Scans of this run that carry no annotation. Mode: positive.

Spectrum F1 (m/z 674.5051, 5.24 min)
mz: 674.5106 357.1445 117.0919 291.2161 239.8453 131.0691 503.5966 672.4034 657.4866 299.2775 359.1408 273.1639 283.2068 660.7394
I: 100 64 61 31 21 19 19 18 17 17 17 15 14 14

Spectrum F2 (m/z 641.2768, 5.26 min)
mz: 641.2856 639.3011 581.2543 580.2849 199.1512 519.2568 579.2746 621.0159 519.2260 520.2712 522.2420 583.2698 601.7106 212.1263
I: 100 52 40 22 19 17 15 12 11 10 9 9 9 9

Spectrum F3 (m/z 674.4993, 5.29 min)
mz: 175.1299 359.1574 233.1746 358.1714 133.0881 256.2095 497.2588 661.0603 260.9578 359.1274 658.4946 357.1505 273.1691 492.0101
I: 100 89 69 57 53 53 53 53 49 48 44 40 39 39

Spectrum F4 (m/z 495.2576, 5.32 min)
mz: 495.2508 437.2161 235.1783 415.2263 295.1849 375.2168 493.2479 119.0847 315.1899 435.2353 166.0927 222.0420 175.1512 161.1163
I: 100 24 21 18 18 18 17 17 17 17 17 16 14 14

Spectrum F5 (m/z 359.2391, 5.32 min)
mz: 359.2435 357.1470 125.1204 357.2852 179.1378 199.1272 219.8943 230.8844 133.0304 343.2462 238.0860 176.9001 195.1377 311.9534
I: 100 82 11 9 8 8 8 8 7 7 7 6 6 6

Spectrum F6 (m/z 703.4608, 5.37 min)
mz: 355.2612 373.2735 374.2760 371.1698 357.1504 357.2766 356.2608 319.2350 337.2599 247.1671 220.0343 261.1857 358.1473 345.2437
I: 100 99 37 34 29 27 25 24 18 13 13 12 12 10

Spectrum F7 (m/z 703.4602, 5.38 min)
mz: 373.2718 355.2619 356.2682 337.2523 357.1431 374.2711 250.8060 131.0864 129.0696 645.3164 371.1616 629.3607 335.1561 281.1956
I: 100 50 40 27 21 20 14 13 12 11 11 10 10 9

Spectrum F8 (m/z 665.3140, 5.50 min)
mz: 665.3220 605.3029 357.1579 545.2659 606.3005 622.0189 609.3079 358.1580 525.3035 185.1309 387.1538 227.1771 335.1609 289.1867
I: 100 32 29 27 22 19 19 18 14 14 13 12 12 11

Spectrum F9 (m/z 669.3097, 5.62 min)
mz: 669.3161 667.3326 609.2939 359.2191 608.3057 610.2866 227.1761 549.2645 265.1974 666.3021 666.3608 367.2244 429.2270 455.9959
I: 100 93 27 23 23 17 16 14 11 11 11 11 11 11

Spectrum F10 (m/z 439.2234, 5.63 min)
mz: 439.2264 437.2516 379.2150 319.1796 421.2639 423.3300 317.2043 353.2485 178.1723 177.1511 318.2161 437.2086 380.2139 433.1960
I: 100 38 27 23 20 15 10 10 9 8 7 7 7 7

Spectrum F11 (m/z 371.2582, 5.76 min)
mz: 371.2565 235.1690 163.1134 199.1459 81.0680 217.1666 161.0936 97.0567 354.2477 265.1624 295.1104 203.1813 174.9046 213.1210
I: 100 37 11 11 11 10 9 9 9 8 7 7 7 7

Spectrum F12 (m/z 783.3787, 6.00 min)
mz: 783.3878 781.3898 779.3820 723.3620 663.3374 721.3707 483.2759 282.2417 543.3163 661.3639 780.3771 221.1392 309.2802 480.2726
I: 100 53 41 17 16 15 15 13 13 12 12 10 10 10

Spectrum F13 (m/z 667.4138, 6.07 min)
mz: 667.4116 133.0849 89.0584 177.1074 665.4265 199.1268 291.2268 665.7515 660.0909 102.0669 165.0912 221.1317 121.0651 661.7276
I: 100 80 68 59 55 46 40 39 33 32 32 31 29 26

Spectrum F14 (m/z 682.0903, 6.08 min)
mz: 682.0923 89.0591 133.0847 177.1121 680.4334 680.0986 124.0794 451.2277 247.2029 291.2306 232.1303 131.0685 676.4230 144.0772
I: 100 84 70 70 56 49 28 28 27 26 24 23 22 22

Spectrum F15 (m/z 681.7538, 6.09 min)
mz: 133.0845 177.1122 681.7546 680.0992 144.0780 89.0582 247.2082 232.1293 291.2325 674.4305 679.4364 265.1589 87.0448 451.2314
I: 100 81 78 63 41 39 38 26 23 23 22 22 22 22

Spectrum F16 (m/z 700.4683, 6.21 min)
mz: 700.4680 133.0855 691.9538 89.0590 247.2069 177.1123 291.2328 692.4445 694.4360 694.9368 121.0633 147.0806 165.0885 271.1570
I: 100 37 36 32 29 23 22 15 15 14 11 10 10 10

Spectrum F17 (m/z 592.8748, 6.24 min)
mz: 592.8824 133.0851 584.3660 584.8669 177.1120 590.9056 89.0588 121.0635 291.2318 581.8911 247.2052 232.1289 590.4074 582.3862
I: 100 64 38 37 29 21 20 19 18 18 18 16 15 15

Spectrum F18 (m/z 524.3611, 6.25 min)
mz: 133.0849 89.0595 85.0997 177.1106 227.1996 518.3273 121.0656 455.2503 166.0895 188.1009 515.8500 453.2891 291.2393 518.8280
I: 100 81 63 57 55 45 40 39 38 35 35 31 26 26

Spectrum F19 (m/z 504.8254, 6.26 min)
mz: 133.0853 177.1122 89.0597 127.1468 85.0999 496.3173 121.0645 433.2420 291.2303 165.0901 496.8188 493.8365 504.8280 247.2012
I: 100 68 67 64 59 53 53 47 46 37 31 30 30 29

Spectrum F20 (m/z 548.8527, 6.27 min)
mz: 548.8507 133.0837 177.1089 85.1012 121.0654 247.2088 165.0890 89.0594 477.2681 538.3677 540.3437 231.2151 254.1392 87.0434
I: 100 50 43 43 40 38 36 31 31 27 26 26 24 23

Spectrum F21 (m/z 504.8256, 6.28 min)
mz: 133.0877 89.0590 433.2386 121.0628 166.0913 504.8231 177.1134 210.1151 503.2784 496.3065 155.0966 495.2631 127.1492 87.0428
I: 100 92 90 67 62 57 55 46 42 42 35 35 34 33

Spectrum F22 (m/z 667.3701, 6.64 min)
mz: 667.3662 607.3450 665.3833 487.3099 608.3587 124.0786 221.1404 547.3217 664.4714 427.2825 545.3412 665.4431 548.3327 131.0733
I: 100 40 17 16 13 12 8 8 8 7 6 6 6 5

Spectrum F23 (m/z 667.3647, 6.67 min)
mz: 667.3677 665.3860 607.3461 547.3254 487.3056 664.4707 548.3221 608.3507 545.3665 605.3766 392.2036 203.1794 606.3672 89.0599
I: 100 49 23 18 11 8 8 8 7 7 7 7 7 6

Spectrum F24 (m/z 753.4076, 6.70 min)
mz: 753.4073 751.5156 751.4288 633.3603 693.3798 513.3176 573.3395 157.1241 691.4017 694.3822 574.3392 311.2691 453.2980 750.4162
I: 100 54 41 19 16 11 11 11 10 10 8 6 6 6

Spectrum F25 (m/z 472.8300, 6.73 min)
mz: 251.0458 89.0584 363.1745 133.0855 307.1088 419.2335 464.8154 464.3167 166.0878 188.1025 373.7148 177.1111 373.2212 233.2303
I: 100 72 64 61 46 45 45 38 35 26 26 25 25 24

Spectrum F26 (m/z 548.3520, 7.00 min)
mz: 548.3527 133.0876 521.2612 177.1180 546.3907 330.2362 533.2606 537.3546 433.2102 411.7342 422.2542 460.2341 210.1210 89.0579
I: 100 17 16 14 12 9 9 9 8 8 8 8 6 6

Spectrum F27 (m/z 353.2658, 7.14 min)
mz: 353.2685 331.2974 332.3080 314.2876 75.0265 117.0686 313.2935 350.3288 85.0458 264.2564 332.2590 132.1037 143.1024 217.2485
I: 100 30 11 9 8 7 7 6 6 6 6 6 6 5

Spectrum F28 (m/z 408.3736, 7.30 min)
mz: 391.3423 195.1201 392.3429 133.0889 151.0936 196.1144 111.1128 406.3364 85.0985 335.1696 285.2697 89.0478 363.1556 141.1627
I: 100 26 17 14 10 8 7 6 6 6 6 5 5 5

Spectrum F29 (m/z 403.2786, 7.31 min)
mz: 302.2526 401.2995 189.0929 401.2617 109.0697 85.0993 85.0278 361.1696 208.0990 377.3394
I: 100 76 57 57 54 52 46 43 41 41

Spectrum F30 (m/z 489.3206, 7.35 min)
mz: 489.3230 373.2152 210.1136 133.0843 373.7094 89.0594 478.3261 155.0965 175.0964 166.0874 85.1036 276.1536 283.1847 221.1389
I: 100 7 6 6 5 5 5 5 5 5 4 4 4 4

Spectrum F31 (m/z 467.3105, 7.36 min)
mz: 467.3058 89.0589 254.1433 111.1168 199.1243 155.0981 221.1353 80.0559 85.1041 351.7040 177.1214 180.1183 307.1750 188.1044
I: 100 11 9 8 8 8 7 6 6 6 6 5 5 5

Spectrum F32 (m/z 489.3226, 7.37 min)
mz: 489.3170 144.0786 210.1229 155.1009 487.4326 166.0929 357.7117 337.2407 478.3379 373.7097 193.1995 117.0708 81.0695 222.9507
I: 100 15 14 13 12 11 11 11 11 10 10 10 9 9

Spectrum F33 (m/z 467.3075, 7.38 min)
mz: 467.3105 177.1478 99.0838 114.1373 465.3199 102.0677 199.1277 239.1536 362.2183 313.8242 212.2440 117.0936 135.1174 261.1380
I: 100 9 8 7 7 7 6 6 6 6 6 6 6 5

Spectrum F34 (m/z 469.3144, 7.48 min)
mz: 469.3101 466.5357 467.5272 155.1499 289.3039 466.3268 467.5612 219.2161 172.9573 444.3969 117.0895 300.0422 97.1010 205.1020
I: 100 6 4 3 3 3 3 3 3 3 2 2 2 2

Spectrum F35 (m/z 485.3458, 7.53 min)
mz: 485.3462 148.9380 428.3062 337.3231 263.2297 314.2351 245.2251 257.2622 201.1032 429.2981 203.1356 336.3374 373.7106
I: 100 4 4 4 3 3 3 3 2 2 2 2 2

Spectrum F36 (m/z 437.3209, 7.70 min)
mz: 437.3256 98.9844 116.9923 377.2721 361.1513 393.0880 227.1909 253.2541 317.2554 175.1544 381.0214 278.2192 138.1351 378.1855
I: 100 67 17 17 12 12 11 10 10 10 9 9 8 8

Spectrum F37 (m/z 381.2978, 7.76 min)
mz: 381.2934 109.0997 338.3384 379.3152 159.0601 203.1272 189.1635 303.2984 153.1261 184.9731 379.1788 228.0607 83.0828 86.0986
I: 100 55 16 13 8 8 7 7 6 6 6 6 6 6

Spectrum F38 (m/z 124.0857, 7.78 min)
mz: 124.0853 78.0325 115.9643
I: 100 7 4

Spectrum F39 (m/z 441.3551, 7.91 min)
mz: 441.3532 438.5083 439.4964 137.1310 246.1404 121.1042 94.0637 399.1952 439.3498 311.3010 109.0996 321.3135 120.0901 178.1573
I: 100 13 11 8 8 6 6 6 5 5 4 4 4 4

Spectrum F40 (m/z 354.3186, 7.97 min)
mz: 331.2981 313.2917 332.3035 97.0996 131.0876 349.3226 95.0182 261.2162 127.0912 149.1242 95.0831 275.2458 314.2127 164.1159
I: 100 43 26 18 14 12 8 8 8 7 7 7 6 6

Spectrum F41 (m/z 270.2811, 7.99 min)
mz: 270.2773 116.0675 208.1226
I: 100 8 6

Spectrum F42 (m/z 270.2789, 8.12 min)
mz: 270.2809 230.1401 236.7594 150.9505 235.1637 243.8783
I: 100 8 7 6 6 5

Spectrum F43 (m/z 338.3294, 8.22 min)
mz: 298.3103 299.3100 302.0582 102.0993 321.2612 123.1177 309.8743 322.3229
I: 100 22 10 9 7 5 5 4

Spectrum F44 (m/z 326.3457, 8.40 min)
mz: 284.2935 324.3305 210.1224 292.9837 83.0843 250.9920 149.1319 285.3003 249.0885 264.2212
I: 100 29 21 19 18 18 15 15 14 14

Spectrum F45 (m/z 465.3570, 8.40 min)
mz: 223.0616 90.0533 315.1380 89.0596 269.9725 448.3248 113.1293 242.2494 282.0493 241.1541 300.0546 183.1134 222.0320 225.0526
I: 100 69 69 63 61 56 54 50 50 48 48 44 44 44

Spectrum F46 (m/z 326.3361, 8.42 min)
mz: 326.3408 284.2935 177.1060 179.0654 284.2703 268.0880 285.2834 286.2941 307.2465 319.7995 174.9582 301.2605
I: 100 16 10 9 9 8 8 8 8 8 7 6

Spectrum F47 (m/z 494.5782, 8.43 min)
mz: 133.0851 269.2944 434.3885 111.1179 493.0727 236.0731 492.5642 253.0568 492.2469 349.1833 419.2303 492.3726 98.9855
I: 100 48 47 43 41 40 40 38 38 36 34 33 31

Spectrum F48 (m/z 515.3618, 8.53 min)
mz: 515.3558 512.5098 175.1301 186.1280 513.4113 256.2630 513.5036 472.0678 513.3402 77.0600 264.1991 81.0301 117.0893 125.1293
I: 100 29 25 25 24 19 17 15 15 12 12 11 10 10

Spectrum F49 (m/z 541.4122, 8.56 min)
mz: 541.4090 282.2800 87.0414 283.2828 311.2879 256.2589 223.0638 300.2921 538.5332 539.5285 299.3088 512.9478 117.0960 175.1323
I: 100 35 19 16 16 14 12 12 12 12 11 10 10 9

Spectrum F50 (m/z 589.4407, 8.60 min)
mz: 117.0894 115.1105 175.1326 173.1562 586.0458 115.0751 558.0219 587.5517 101.0964 166.1297 85.0970 349.2432 310.3139 587.6907
I: 100 66 44 41 23 22 21 20 19 16 15 14 14 14

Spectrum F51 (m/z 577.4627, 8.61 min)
mz: 339.3266 340.3259 559.4734 560.4748 291.2213 575.3597 279.2115 575.4299 81.0304 95.0860 144.1006 371.2425 173.1240 275.2148
I: 100 34 12 11 10 9 9 9 8 8 8 8 7 7

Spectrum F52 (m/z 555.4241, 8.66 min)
mz: 555.4279 117.0927 282.2777 363.0283 553.3599 137.1098 552.0255 273.1921 97.0658 286.2140 289.1342 86.0629 119.0875 215.1836
I: 100 5 4 4 4 3 3 3 3 3 3 3 3 3

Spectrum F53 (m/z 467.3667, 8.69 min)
mz: 467.3699 448.2797 144.0812 165.0941 225.0442 133.0883 205.1900 207.0361 277.8943 164.9227 268.2967 465.2566 98.9831 323.8395
I: 100 30 25 25 24 23 21 21 20 19 18 18 17 17

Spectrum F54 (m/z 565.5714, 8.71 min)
mz: 565.5633 310.3059 563.3903 282.2808 283.2740 563.3238 117.0925 562.3226 166.1335 299.3107 311.3106 312.3140 260.9897 327.3292
I: 100 51 32 28 27 26 20 16 16 15 13 13 12 11

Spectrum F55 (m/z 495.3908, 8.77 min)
mz: 98.9830 435.3607 267.1776 457.3433 436.3517 133.0668 99.0960 493.2518 116.9922 236.1231 140.0651 493.5242 81.0306 135.1217
I: 100 31 22 13 12 11 10 10 9 9 9 9 8 8

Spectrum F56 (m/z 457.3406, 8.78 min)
mz: 457.3361 404.8944 216.0030 341.2718 193.0972 382.1422 244.2516 277.1843 279.2347 455.4321 455.3552 327.0518 427.1348 437.3657
I: 100 9 8 7 7 7 6 6 6 6 6 5 5 5

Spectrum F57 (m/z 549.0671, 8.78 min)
mz: 175.1329 117.0911 233.1789 204.1524 135.1029 176.1418 291.2187 349.2661 108.0859 99.0784 332.9472 545.8745 384.7516 137.1061
I: 100 83 28 25 17 17 16 16 16 14 12 12 12 11

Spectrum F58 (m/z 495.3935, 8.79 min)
mz: 98.9830 435.3595 267.1713 457.3456 99.1113 493.3268 376.2521 169.0874 233.1760 493.2390 243.1128 393.7238 437.3546 493.5470
I: 100 17 12 8 6 5 5 4 4 4 4 4 4 4

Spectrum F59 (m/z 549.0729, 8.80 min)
mz: 117.0906 175.1320 233.1723 291.2144 99.0797 204.1533 546.3853 166.1262 223.0918 313.2934 146.9710 546.4798 198.9160 265.1033
I: 100 73 66 34 17 12 12 10 10 10 9 9 9 9

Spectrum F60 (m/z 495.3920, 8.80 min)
mz: 98.9832 435.3575 268.1759 458.3741 98.8932 457.3408 458.3471 267.1761 87.0370 281.0201 435.2614 212.2335 365.1571 451.1534
I: 100 29 7 7 7 7 6 6 5 5 5 4 4 4

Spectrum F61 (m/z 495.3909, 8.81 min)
mz: 98.9828 435.3596 457.3451 267.1759 116.9929 133.0871 87.0424 283.1662 436.3578 458.3618 127.1483 493.5444 475.3919 492.5452
I: 100 35 19 14 10 7 7 5 5 4 4 3 3 3

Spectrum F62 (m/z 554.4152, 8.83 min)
mz: 117.0907 175.1338 81.0296 186.1234 233.1750 215.1389 99.0801 101.0944 87.0453 303.2375 554.4225 298.9822 262.1719 505.3608
I: 100 50 28 26 23 21 17 16 13 13 13 12 11 11

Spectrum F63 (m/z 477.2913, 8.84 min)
mz: 98.9831 267.1725 435.3588 116.9930 436.3649 365.1651 268.1890 253.0386
I: 100 21 16 5 4 4 2 2

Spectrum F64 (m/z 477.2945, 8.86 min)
mz: 98.9832 435.3603 267.1701 116.9944 436.3618 268.1756 253.0467 80.9715 285.1838
I: 100 26 15 9 5 3 3 3 2

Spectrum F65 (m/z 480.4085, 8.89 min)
mz: 98.9820 267.1694 436.3642 87.0429 100.9840 116.9931 435.3659 199.8496 125.1334 382.2624 170.0527 280.2192 436.1033 117.0857
I: 100 19 14 13 10 8 8 6 6 5 5 4 4 4

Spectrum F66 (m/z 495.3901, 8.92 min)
mz: 98.9832 435.3595 116.9928 457.3418 493.5623 267.1735 261.1585 229.1352 215.1705 291.2271 80.9722 373.2778 478.4290 493.2228
I: 100 36 13 13 7 6 5 5 5 4 4 4 4 4

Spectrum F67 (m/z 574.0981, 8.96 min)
mz: 175.1302 117.0896 572.0264 233.1746 571.4211 81.0283 108.0846 559.4869 215.1471 115.0741 157.1168 367.3647 165.0894 447.3013
I: 100 92 41 37 32 32 27 27 24 19 17 17 16 15

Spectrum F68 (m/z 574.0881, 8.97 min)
mz: 117.0895 186.1228 175.1335 233.1751 244.1633 81.0312 99.0797 87.0437 571.3843 101.0950 176.1360 215.1496 234.1768 293.2258
I: 100 83 80 53 47 26 26 23 22 21 20 19 15 15

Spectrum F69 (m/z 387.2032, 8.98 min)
mz: 387.1998 385.2473 341.1858 225.0449 134.0845 182.1961 227.0297 191.1424 339.3468 252.1632 301.0312 385.3364 385.2890
I: 100 34 14 8 7 7 7 6 5 5 5 5 5

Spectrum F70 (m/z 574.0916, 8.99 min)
mz: 117.0889 175.1318 233.1735 186.1213 235.1573 571.4445 291.2179 244.1606 371.2371 81.0697 99.0815 253.1914 313.1952 273.6967
I: 100 65 32 24 24 16 15 14 13 12 12 12 12 10

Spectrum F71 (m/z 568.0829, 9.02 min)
mz: 565.5682 310.3098 282.2792 566.5698 327.3365 299.3073 311.3137 309.3254 283.2822 281.2941 175.1322 117.0908 233.1751 300.3058
I: 100 79 70 54 21 20 18 16 15 14 11 10 4 4

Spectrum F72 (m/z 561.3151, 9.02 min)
mz: 282.2776 310.3102 124.0858 309.3258 559.3800 559.4738 327.3347 299.3021 281.2940 125.0881 281.0521 559.6143 311.3113 515.3093
I: 100 88 19 19 18 12 11 11 7 4 3 3 3 3

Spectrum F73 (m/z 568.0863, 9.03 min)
mz: 565.5666 310.3096 282.2796 566.5723 299.3063 311.3140 327.3367 283.2822 309.3255 281.2942 117.0911 175.1315 328.3413 300.3099
I: 100 75 75 51 20 19 19 18 16 14 12 10 4 4

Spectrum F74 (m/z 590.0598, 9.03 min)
mz: 587.5494 588.5503 310.3084 175.1333 99.0815 338.3444 87.0388 117.0898 588.4802 233.1758 291.2018 560.2800 587.3098 575.5125
I: 100 54 17 14 6 6 5 5 5 5 5 5 5 5

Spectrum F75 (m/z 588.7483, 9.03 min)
mz: 586.0533 117.0924 363.0595 267.1798 558.0173 81.0313 351.2594 531.2430 314.3262 585.3915 136.1079 175.1288 248.1666 214.0977
I: 100 71 49 43 39 36 34 28 24 24 24 24 24 23

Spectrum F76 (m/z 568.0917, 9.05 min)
mz: 282.2790 310.3103 565.5657 566.5692 327.3354 299.3042 311.3128 309.3254 283.2828 281.2940 117.0897 175.1313 233.1751 300.3067
I: 100 98 88 48 26 26 23 19 18 13 12 9 7 6

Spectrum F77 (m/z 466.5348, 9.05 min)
mz: 466.5325 98.9850 283.1687 371.8890 225.0612 245.0997 215.1495 223.0683 386.9927 133.0835 105.0685 407.2292 208.2204 271.2227
I: 100 12 10 9 8 8 7 7 7 7 7 6 6 5

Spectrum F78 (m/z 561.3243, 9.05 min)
mz: 310.3096 282.2785 559.3838 561.3257 124.0869 327.3416 299.3062 281.2945 559.4760 125.0894 283.2766 309.3246 559.1306 311.3043
I: 100 64 33 22 13 11 10 9 7 5 5 4 4 4

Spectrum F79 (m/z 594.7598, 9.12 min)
mz: 117.0909 310.3119 175.1317 233.1747 244.1624 313.2737 203.1295 311.3163 327.3349 159.1058 313.1996 592.3718 297.0642 418.2810
I: 100 50 32 28 22 16 16 14 14 12 11 11 9 9

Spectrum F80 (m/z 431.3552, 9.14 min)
mz: 98.9831 431.3550 429.2784 193.0864 116.9921 151.0762 267.1678 429.3174 165.0884 167.0685
I: 100 34 11 7 7 4 4 3 2 2

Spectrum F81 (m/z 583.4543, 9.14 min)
mz: 583.4536 117.0920 280.2657 581.2893 175.1337 580.5388 87.0427 186.1244 264.2602 538.8647 118.0835 210.9387 559.0216 165.1209
I: 100 27 8 8 8 6 6 6 6 5 5 4 4 4

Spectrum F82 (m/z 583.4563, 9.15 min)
mz: 583.4528 581.5417 581.2844 558.0056 527.4709 291.2209 117.0853 580.3331 581.9193 176.1327 325.2128 184.1148 233.1812 311.3148
I: 100 17 15 12 10 10 10 9 9 9 9 9 8 7

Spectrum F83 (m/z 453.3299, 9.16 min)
mz: 453.3352 187.0365 98.9834 205.0520 214.2157 267.1673 148.9803 90.9763 113.0970 205.1246 289.1503 451.3995 310.2884 411.2733
I: 100 88 71 11 10 9 9 8 8 8 8 8 7 7

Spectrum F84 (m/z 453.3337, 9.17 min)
mz: 453.3304 98.9836 187.0346 157.1061 436.3641 435.3858 217.0617 87.0439 267.1740 287.2905 116.9938 215.1779 347.0010 438.3547
I: 100 41 30 6 6 5 5 4 4 4 4 4 4 4

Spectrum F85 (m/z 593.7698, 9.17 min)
mz: 175.1323 117.0906 186.1246 310.3081 233.1783 244.1676 101.0973 309.3281 215.1441 108.0828 254.1794 369.7651 163.7989 338.3326
I: 100 91 40 36 28 18 18 17 17 16 13 13 12 12

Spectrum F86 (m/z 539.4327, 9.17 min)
mz: 282.2797 539.4284 537.5389 283.2848 281.2924 299.3094 536.5809 355.0706 117.0904 371.1037 536.6168 537.2518 203.1264 256.2739
I: 100 45 37 19 18 16 15 13 12 12 10 10 9 8

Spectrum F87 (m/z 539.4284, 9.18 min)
mz: 282.2787 537.5339 539.4333 536.5749 283.2866 299.3103 281.2906 355.0759 222.2231 281.2047 298.2875 87.0466 298.2409 536.3396
I: 100 84 58 43 37 30 21 12 11 11 11 9 9 9

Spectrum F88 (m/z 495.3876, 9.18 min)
mz: 98.9829 267.1768 435.3637 493.2213 284.8181 457.3376 87.0457 493.5443 454.3448 184.0625 257.0343 454.6827 217.1433 308.2979
I: 100 13 10 10 8 7 7 7 6 5 5 5 5 4

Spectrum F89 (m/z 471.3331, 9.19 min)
mz: 471.3284 469.3496 468.5598 98.9820 228.9886 293.1644 116.9945 159.1142 194.1087 177.1123 451.3627 367.3013 469.2744 469.5493
I: 100 13 8 8 7 7 7 7 6 6 6 5 5 4

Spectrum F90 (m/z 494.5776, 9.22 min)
mz: 98.9838 435.3597 267.1726 436.3634 457.3448 99.0790 377.1953 492.5377 491.3110 211.1945 215.1583 491.4285 130.0431 195.1857
I: 100 20 16 13 9 4 4 4 4 3 3 3 3 3

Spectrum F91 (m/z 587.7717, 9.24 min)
mz: 117.0904 175.1312 586.0485 204.1536 233.1788 101.0957 291.2176 558.0222 177.1385 475.4572 146.1113 177.1760 101.0582 491.1808
I: 100 59 37 22 21 18 16 15 13 12 11 11 11 11

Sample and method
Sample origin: Homo sapiens
Mass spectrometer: maXis impact HD
Study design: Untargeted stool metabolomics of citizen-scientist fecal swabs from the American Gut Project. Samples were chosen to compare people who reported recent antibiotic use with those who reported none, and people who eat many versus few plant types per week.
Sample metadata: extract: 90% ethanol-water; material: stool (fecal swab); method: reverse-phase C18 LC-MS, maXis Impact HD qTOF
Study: American Gut Phase 1 - Metabolomics
